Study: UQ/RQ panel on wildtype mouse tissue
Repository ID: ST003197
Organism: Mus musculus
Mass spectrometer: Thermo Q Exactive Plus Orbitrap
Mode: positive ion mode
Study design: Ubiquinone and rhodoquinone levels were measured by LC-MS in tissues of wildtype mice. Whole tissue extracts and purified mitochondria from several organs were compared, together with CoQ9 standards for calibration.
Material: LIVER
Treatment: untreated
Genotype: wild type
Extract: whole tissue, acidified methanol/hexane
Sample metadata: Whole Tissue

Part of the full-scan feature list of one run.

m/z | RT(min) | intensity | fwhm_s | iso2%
631.782 | 9.72 | 3.2e4 | 1 | -
622.742 | 9.72 | 2.7e4 | 1 | -
658.695 | 9.72 | 2.6e4 | 2 | -
689.721 | 9.72 | 2.4e4 | 1 | -
905.687 | 9.72 | 2.4e4 | 1 | -
676.684 | 9.72 | 2.3e4 | 1 | -
636.765 | 9.72 | 1.9e4 | 2 | -
679.695 | 9.72 | 1.7e4 | 2 | -
888.762 | 9.72 | 1.6e4 | 2 | -
644.494 | 9.72 | 1.6e4 | 4 | -
605.775 | 9.72 | 1.4e4 | 1 | -
697.680 | 9.72 | 1.3e4 | 1 | -
623.741 | 9.72 | 3.0e4 | 2 | -
621.746 | 9.72 | 2.4e4 | 2 | -
647.681 | 9.72 | 2.2e4 | 2 | -
657.986 | 9.72 | 2.0e4 | 2 | -
678.697 | 9.72 | 2.0e4 | 2 | -
787.628 | 9.72 | 1.9e4 | 2 | -
635.768 | 9.72 | 1.9e4 | 2 | -
690.722 | 9.72 | 1.8e4 | 2 | -
842.673 | 9.72 | 1.8e4 | 2 | -
611.731 | 9.72 | 1.7e4 | 1 | -
699.756 | 9.72 | 1.6e4 | 1 | -
680.474 | 9.72 | 1.5e4 | 1 | -
680.700 | 9.72 | 1.4e4 | 1 | -
615.718 | 9.72 | 1.4e4 | 2 | -
659.707 | 9.72 | 1.9e4 | 1 | -
934.342 | 9.72 | 1.7e4 | 1 | -
627.771 | 9.72 | 1.6e4 | 1 | -
691.726 | 9.72 | 1.6e4 | 1 | -
612.723 | 9.72 | 1.5e4 | 1 | -
687.726 | 9.72 | 1.4e4 | 2 | -
671.753 | 9.72 | 1.4e4 | 2 | -
701.417 | 9.73 | 2.6e4 | 4 | -
923.749 | 9.73 | 2.1e4 | 1 | -
677.697 | 9.73 | 1.8e4 | 2 | -
886.733 | 9.73 | 1.7e4 | 2 | -
707.365 | 9.73 | 1.5e4 | 2 | -
617.795 | 9.73 | 1.4e4 | 2 | -
700.748 | 9.73 | 1.4e4 | 1 | -
